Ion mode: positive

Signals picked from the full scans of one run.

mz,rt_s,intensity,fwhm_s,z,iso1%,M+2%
130.052,51,4.6e2,4,-,-,-
102.059,51,1.2e2,4,-,-,-
148.062,52,5.5e2,3,-,-,-
104.073,52,1.6e2,2,-,-,-
252.982,52,8.9e1,3,-,-,-
147.081,52,2.8e2,4,-,-,-
219.033,52,2.4e2,5,-,-,-
215.027,52,2.0e2,4,-,-,-
174.898,52,1.2e2,5,-,-,-
203.061,52,6.5e1,4,-,-,-
455.124,53,1.0e3,3,1,16,12
138.058,54,3.4e2,3,-,-,-
293.069,54,9.4e2,2,-,-,-
116.071,55,4.6e2,2,-,-,-
543.141,55,7.2e2,3,1,22,-
335.072,55,3.9e2,2,-,-,-
490.188,55,2.8e2,4,-,-,-
489.202,55,1.9e2,4,-,-,-
476.177,55,1.2e2,5,-,-,-
161.099,55,1.2e2,3,-,-,-
163.063,55,7.4e1,3,-,-,-
348.077,56,9.2e2,3,-,-,-
276.128,56,3.9e2,3,-,-,-
325.122,56,3.4e2,4,-,-,-
127.043,56,1.8e2,3,-,-,-
503.218,56,1.4e2,3,-,-,-
707.223,56,1.4e2,4,-,-,-
484.128,56,1.1e2,3,-,-,-
123.060,56,1.1e2,2,-,-,-
247.052,56,8.8e1,3,-,-,-
1032.318,56,7.3e1,2,-,-,-
307.085,56,7.0e1,3,-,-,-
217.137,56,6.6e1,3,-,-,-
136.067,56,6.4e1,2,-,-,-
527.167,56,6.3e1,3,-,-,-
381.071,56,3.5e3,4,-,-,-
382.089,56,9.1e2,4,-,-,-
383.089,56,7.0e2,5,1,17,-
365.113,56,6.0e2,5,-,-,-
723.205,56,4.6e2,4,1,22,-
1065.329,56,2.0e2,3,1,39,-
643.181,56,7.7e1,3,-,-,-
261.049,56,7.0e1,2,-,-,-
525.170,56,6.8e1,3,-,-,-
460.210,57,3.6e2,3,-,-,-
277.039,57,1.5e2,7,-,-,-
118.090,57,2.7e2,3,-,-,-
229.163,57,6.5e1,2,-,-,-
277.042,58,1.8e2,7,-,-,-
517.015,58,1.2e2,7,-,-,-
859.123,58,9.4e1,5,-,-,-
623.073,58,1.3e2,3,-,-,-
517.019,59,1.3e2,4,-,-,-
280.956,59,1.3e2,3,-,-,-
244.998,59,6.3e1,2,-,-,-
365.115,63,1.7e2,5,-,-,-
543.145,73,6.7e1,3,-,-,-
276.131,74,6.8e1,4,-,-,-
277.111,77,5.7e1,2,-,-,-
152.063,79,5.9e1,5,-,-,-
118.090,79,1.7e2,4,1,11,-
277.040,79,1.1e2,7,-,-,-
348.076,80,9.3e2,2,-,-,-
217.137,80,6.0e1,2,-,-,-
129.024,81,6.2e1,11,-,-,-
133.037,85,8.1e1,5,-,-,-
150.063,86,1.2e2,6,-,-,-
449.986,89,8.8e1,3,-,-,-
113.028,89,7.9e1,7,-,-,-
169.018,90,2.5e2,4,-,-,-
125.027,90,6.4e1,4,-,-,-
450.986,90,6.0e1,6,-,-,-
143.038,90,8.0e1,4,-,-,-
393.992,91,2.1e2,4,1,19,-
157.020,91,7.3e1,4,-,-,-
393.996,91,2.5e2,5,1,16,-
437.983,91,2.3e2,4,-,-,-
129.022,91,2.2e2,5,-,-,-
438.987,91,1.7e2,4,-,-,-
230.997,91,8.8e1,3,-,-,-
157.017,91,7.1e1,4,-,-,-
111.013,91,6.9e1,4,1,7,-
139.008,92,1.9e2,5,1,11,-
337.098,93,1.4e2,4,1,20,-
123.049,108,8.4e1,11,-,-,-
141.962,108,7.3e1,6,-,-,-
322.094,109,3.6e2,4,2,30,-
643.181,109,2.0e2,4,1,30,-
130.054,109,7.0e1,4,-,-,-
332.144,110,9.2e1,3,-,-,-
113.039,111,9.2e1,4,-,-,-
229.160,111,8.3e1,7,-,-,-
165.058,113,3.9e2,5,-,-,-
183.092,113,9.0e1,4,-,-,-
182.083,113,5.7e2,5,-,-,-
307.087,113,3.2e2,4,2,27,-
613.168,113,3.1e2,3,-,-,-
136.079,113,2.3e2,3,1,11,-
101.027,113,1.3e2,4,-,-,-
308.093,113,9.3e1,5,-,-,-
147.049,113,8.2e1,5,-,-,-
269.168,114,7.0e1,3,-,-,-
289.984,114,5.9e1,4,-,-,-
348.079,117,3.0e2,3,1,13,-
269.117,119,3.4e2,3,-,-,-
136.066,119,3.1e2,3,1,8,-
132.102,122,5.6e2,5,-,-,-
152.061,123,1.1e2,3,-,-,-
133.111,123,7.5e1,4,-,-,-
284.107,123,5.8e1,4,-,-,-
334.172,127,8.2e1,3,-,-,-
261.154,131,1.0e2,2,-,-,-
568.146,132,7.8e1,4,-,-,-
538.132,137,7.3e1,4,-,-,-
283.134,141,6.7e1,3,-,-,-
217.162,144,8.5e1,2,-,-,-
121.089,153,1.3e2,4,-,-,-
131.053,153,8.3e1,3,-,-,-
167.095,154,1.4e2,3,-,-,-
368.113,157,6.5e1,3,-,-,-
113.969,158,5.9e1,47,-,-,-
281.156,160,1.0e2,3,-,-,-
220.124,162,3.5e2,4,1,20,-
219.140,164,2.1e2,3,-,-,-
203.144,171,1.2e2,4,-,-,-
203.147,171,1.5e2,4,-,-,-
233.155,171,1.2e2,3,-,-,-
231.177,174,9.6e1,3,-,-,-
474.184,176,5.8e2,3,1,28,-
243.139,176,7.4e1,3,-,-,-
113.968,178,6.0e1,9,-,-,-
501.133,183,1.1e2,3,1,18,-
141.964,183,7.9e1,77,1,10,-
231.175,185,8.1e1,5,-,-,-
235.151,186,1.7e2,3,-,-,-
253.127,186,7.3e1,3,-,-,-
229.162,188,9.4e1,8,-,-,-
448.201,188,7.4e2,2,1,24,-
206.110,191,7.8e1,4,-,-,-
205.102,192,4.6e2,2,-,-,-
189.080,192,1.5e2,4,-,-,-
406.140,194,6.4e1,3,-,-,-
307.177,194,1.4e2,4,-,-,-
562.256,196,1.2e2,3,-,-,-
359.237,198,8.9e1,2,-,-,-
231.177,201,2.4e2,3,-,-,-
141.962,202,7.1e1,4,-,-,-
158.968,210,6.1e1,24,-,-,-
438.201,214,5.7e1,2,-,-,-
608.117,216,6.1e1,2,2,58,-
581.152,216,4.6e3,3,1,33,-
580.150,216,1.1e2,2,-,-,-
584.162,216,1.0e2,4,-,-,-
1162.315,216,9.6e1,2,-,-,-
436.184,216,9.3e1,11,-,-,-
563.146,216,8.8e1,4,-,-,-
579.142,217,7.7e1,2,-,-,-
177.060,219,1.7e2,4,1,9,-
436.191,219,8.9e1,5,-,-,-
401.168,222,9.4e1,4,-,-,-
581.158,223,6.1e2,3,-,-,-
141.964,225,7.9e1,39,-,-,-
595.173,227,1.7e2,4,1,37,-
581.140,227,6.3e3,5,-,-,-
582.162,228,2.6e3,6,1,25,5
580.154,228,2.2e2,7,-,-,-
1161.307,228,2.2e2,5,1,49,20
563.149,228,1.3e2,7,1,31,-
1214.218,228,8.8e1,6,1,82,-
1741.451,228,8.5e1,6,1,122,50
293.129,228,7.7e1,2,-,-,-
607.615,228,6.2e1,4,2,119,-
597.158,228,5.8e1,7,-,-,-
580.148,228,1.7e2,4,-,-,-
613.151,228,1.6e2,6,-,-,-
579.145,228,1.3e2,6,-,-,-
406.178,229,1.0e2,11,-,-,-
408.189,231,8.0e1,3,-,-,-
634.075,231,6.2e1,6,-,-,-
245.194,232,2.1e2,3,-,-,-
422.173,232,6.3e1,2,-,-,-
566.167,233,1.9e3,3,1,26,-
547.151,233,1.6e2,3,-,-,-
1129.313,233,7.0e1,3,-,-,-
233.092,234,1.2e2,3,-,-,-
643.158,235,1.5e2,3,1,26,-
612.173,235,2.4e3,3,1,29,6
449.117,235,2.0e2,3,-,-,-
610.162,235,1.9e2,3,-,-,-
664.082,235,1.5e2,4,-,-,-
665.085,235,1.2e2,5,-,-,-
209.162,235,9.5e1,3,-,-,-
609.153,235,8.8e1,4,-,-,-
727.218,238,1.1e2,3,1,39,-
565.162,238,1.1e3,3,1,33,-
175.155,239,5.8e1,4,-,-,-
595.180,239,2.2e2,2,-,-,-
652.817,242,1.1e2,3,2,60,-
1183.232,243,8.0e1,3,-,-,-
566.166,244,3.0e3,5,1,23,5
